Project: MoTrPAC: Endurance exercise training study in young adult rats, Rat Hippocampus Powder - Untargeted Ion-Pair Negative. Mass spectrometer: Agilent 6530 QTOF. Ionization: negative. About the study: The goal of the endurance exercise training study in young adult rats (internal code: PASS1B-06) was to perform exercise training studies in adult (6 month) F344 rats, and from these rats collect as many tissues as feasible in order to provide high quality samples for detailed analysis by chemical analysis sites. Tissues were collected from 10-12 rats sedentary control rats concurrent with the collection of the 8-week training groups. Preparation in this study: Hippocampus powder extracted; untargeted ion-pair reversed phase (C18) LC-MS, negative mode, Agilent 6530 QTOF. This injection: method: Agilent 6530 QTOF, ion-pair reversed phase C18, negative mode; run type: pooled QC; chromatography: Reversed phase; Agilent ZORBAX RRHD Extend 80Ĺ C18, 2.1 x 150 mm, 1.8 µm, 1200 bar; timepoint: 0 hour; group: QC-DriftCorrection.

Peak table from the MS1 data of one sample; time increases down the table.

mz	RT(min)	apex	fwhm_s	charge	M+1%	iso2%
636.337	16.82	1.8e3	6	-	-	-
930.560	16.83	1.2e3	20	-	-	-
390.001	16.83	1.1e3	26	-	-	-
844.578	16.85	1.4e3	9	-	-	-
796.549	16.85	1.2e3	36	-	-	-
793.578	16.87	2.5e3	32	-	-	-
780.570	16.87	1.2e3	15	-	-	-
736.522	16.87	1.2e3	31	1	63	-
1083.024	16.90	2.2e3	8	2	100	-
904.529	16.90	1.5e3	12	-	-	-
928.551	16.90	1.3e3	37	1	73	-
852.502	16.90	1.2e3	13	-	-	-
955.972	16.92	1.5e3	23	-	-	-
1094.516	16.92	1.4e3	9	-	-	-
793.535	16.93	4.4e3	32	-	-	-
957.637	16.93	1.6e3	18	-	-	-
484.277	16.93	1.5e3	11	-	-	-
1033.987	16.93	1.2e3	14	-	-	-
1060.499	16.93	1.1e3	9	2	126	-
820.558	16.95	2.8e3	29	-	-	-
613.384	16.95	2.4e3	7	-	-	-
817.530	16.95	1.7e3	10	-	-	-
833.496	16.95	1.4e3	8	-	-	-
830.521	16.95	1.4e3	12	1	61	-
838.560	16.95	1.2e3	9	-	-	-
859.536	16.95	1.2e3	27	-	-	-
743.641	16.95	1.1e3	26	-	-	-
914.568	16.95	1.1e3	13	-	-	-
1046.504	16.95	1.1e3	17	1	40	-
1018.011	16.97	3.3e3	9	2	118	-
1054.228	16.97	2.5e3	6	1	45	-
791.517	16.97	1.7e3	5	-	-	-
788.543	16.97	1.6e3	24	-	-	-
837.564	16.97	1.2e3	12	-	-	-
843.560	16.98	3.4e3	11	-	-	-
547.396	16.98	2.5e3	7	1	38	-
903.469	16.98	1.9e3	9	2	101	-
887.573	16.98	1.8e3	20	-	-	-
610.410	16.98	1.4e3	10	-	-	-
889.521	17.00	2.0e3	13	1	59	-
776.596	17.00	1.3e3	19	-	-	-
878.524	17.00	1.2e3	6	-	-	-
810.493	17.00	1.1e3	12	-	-	-
835.525	17.02	1.9e3	12	-	-	-
463.289	17.02	1.7e3	6	-	-	-
431.226	17.03	2.4e3	9	-	-	-
886.572	17.03	2.0e3	23	-	-	-
832.540	17.03	1.1e3	18	-	-	-
985.830	17.05	4.4e3	10	1	71	24
425.276	17.05	3.2e3	10	-	-	-
639.400	17.05	2.2e3	6	1	43	-
538.198	17.05	2.0e3	9	-	-	-
611.279	17.05	1.8e3	8	-	-	-
635.411	17.05	1.5e3	5	-	-	-
1067.834	17.05	1.3e3	6	-	-	-
696.254	17.05	1.2e3	7	-	-	-
312.172	17.05	1.2e3	33	-	-	-
895.771	17.07	4.8e3	7	1	74	22
613.560	17.07	4.1e3	10	1	44	-
756.498	17.07	3.6e3	7	1	48	-
359.296	17.07	3.0e3	5	-	-	-
614.252	17.07	2.9e3	8	1	30	-
753.524	17.07	2.9e3	7	-	-	-
977.774	17.07	2.1e3	6	1	52	-
873.776	17.07	1.9e3	6	-	-	-
620.201	17.07	1.8e3	8	-	-	-
931.533	17.07	1.7e3	57	-	-	-
636.422	17.07	1.6e3	8	-	-	-
731.536	17.07	1.6e3	6	-	-	-
507.279	17.07	1.5e3	11	-	-	-
841.482	17.07	1.3e3	5	-	-	-
1040.825	17.07	1.2e3	10	-	-	-
535.222	17.08	5.2e3	7	1	25	-
529.274	17.08	4.9e3	9	1	30	-
1029.874	17.08	4.4e3	10	1	73	56
649.526	17.08	4.0e3	8	-	-	-
428.251	17.08	3.1e3	10	1	44	-
650.529	17.08	3.1e3	7	1	39	-
652.502	17.08	2.4e3	8	1	47	31
734.506	17.08	2.2e3	7	1	57	-
465.176	17.08	2.2e3	8	-	-	-
617.226	17.08	2.2e3	10	-	-	-
874.779	17.08	2.0e3	6	1	36	-
1070.600	17.08	1.5e3	7	-	-	-
759.476	17.08	1.3e3	10	-	-	-
467.171	17.08	1.2e3	8	-	-	-
1011.857	17.10	3.2e3	10	1	80	49
510.253	17.10	1.8e3	11	1	49	-
426.278	17.10	1.3e3	9	-	-	-
1069.598	17.10	1.2e3	6	-	-	-
947.971	17.12	2.6e3	9	2	104	-
794.532	17.12	2.0e3	8	-	-	-
826.497	17.12	1.2e3	16	-	-	-
615.535	17.13	3.4e3	7	1	38	-
958.967	17.13	2.2e3	7	2	101	-
957.475	17.13	1.8e3	13	2	114	-
255.233	17.13	1.5e3	14	-	-	-
572.311	17.13	1.4e3	8	-	-	-
958.961	17.15	1.8e3	12	2	123	-
864.601	17.15	1.6e3	24	-	-	-
810.498	17.15	1.2e3	8	-	-	-
856.566	17.15	1.2e3	8	-	-	-
937.480	17.17	2.6e3	9	2	63	-
844.566	17.17	2.1e3	23	-	-	-
593.550	17.17	2.1e3	8	-	-	-
842.583	17.17	1.5e3	30	-	-	-
394.257	17.18	5.5e3	7	1	25	-
977.914	17.18	3.9e3	7	1	73	29
473.287	17.18	2.2e3	5	-	-	-
476.260	17.18	1.7e3	10	-	-	-
1055.888	17.18	1.3e3	7	1	62	-
959.611	17.18	1.2e3	7	-	-	-
391.284	17.20	5.0e3	8	1	22	-
413.328	17.20	3.2e3	23	-	-	-
1105.039	17.20	3.0e3	9	2	133	-
564.346	17.20	2.9e3	6	-	-	-
1096.528	17.20	2.8e3	12	1	39	-
565.348	17.20	1.8e3	4	-	-	-
1180.002	17.20	1.5e3	10	2	102	-
1158.516	17.20	1.2e3	6	-	-	-
812.505	17.20	1.2e3	9	-	-	-
1158.999	17.22	4.4e3	10	2	126	-
935.531	17.22	1.4e3	5	-	-	-
915.533	17.22	1.4e3	15	-	-	-
1097.031	17.22	1.4e3	17	2	80	-
1137.513	17.23	3.5e3	9	2	98	-
957.623	17.23	1.8e3	9	-	-	-
1115.017	17.23	1.4e3	9	2	103	-
706.558	17.25	2.0e3	13	-	-	-
958.621	17.25	2.0e3	22	-	-	-
844.574	17.25	1.7e3	4	-	-	-
834.587	17.25	1.1e3	26	-	-	-
857.570	17.25	1.1e3	6	-	-	-
446.332	17.27	4.9e3	7	1	33	-
864.591	17.27	2.1e3	14	-	-	-
463.290	17.27	1.6e3	6	-	-	-
878.513	17.27	1.6e3	17	-	-	-
474.977	17.27	1.2e3	12	-	-	-
848.564	17.27	1.2e3	34	-	-	-
1086.542	17.27	1.1e3	10	-	-	-
409.312	17.28	3.2e3	8	1	42	-
703.596	17.30	2.2e3	31	-	-	-
819.634	17.30	2.2e3	26	-	-	-
897.631	17.30	1.3e3	21	-	-	-
733.623	17.31	4.7e3	38	-	-	-
767.523	17.31	3.6e3	51	-	-	-
873.556	17.31	1.1e3	9	-	-	-
472.347	17.33	4.3e3	7	1	35	-
774.586	17.33	1.5e3	51	-	-	-
946.543	17.33	1.3e3	5	1	58	-
874.573	17.33	1.3e3	15	-	-	-
389.309	17.35	3.5e3	26	-	-	-
863.488	17.35	2.8e3	9	-	-	-
701.594	17.35	2.2e3	23	1	67	-
886.589	17.35	1.8e3	14	-	-	-
1077.037	17.36	1.7e3	16	-	-	-
779.579	17.36	1.4e3	16	-	-	-
705.579	17.40	2.5e3	26	-	-	-
854.568	17.40	1.3e3	11	-	-	-
878.655	17.40	1.1e3	27	-	-	-
779.513	17.40	1.1e3	12	-	-	-
554.008	17.41	1.8e3	16	-	-	-
844.564	17.43	3.2e3	14	-	-	-
427.322	17.43	2.5e3	9	1	39	-
743.643	17.43	1.7e3	19	-	-	-
901.578	17.43	1.3e3	33	-	-	-
936.529	17.43	1.2e3	20	-	-	-
839.489	17.45	4.1e3	7	-	-	-
859.548	17.45	2.3e3	14	-	-	-
801.612	17.46	2.7e3	34	-	-	-
960.529	17.46	2.5e3	20	1	63	-
864.590	17.46	2.4e3	7	-	-	-
781.569	17.46	2.1e3	25	-	-	-
474.979	17.46	1.6e3	9	-	-	-
713.623	17.46	1.4e3	8	-	-	-
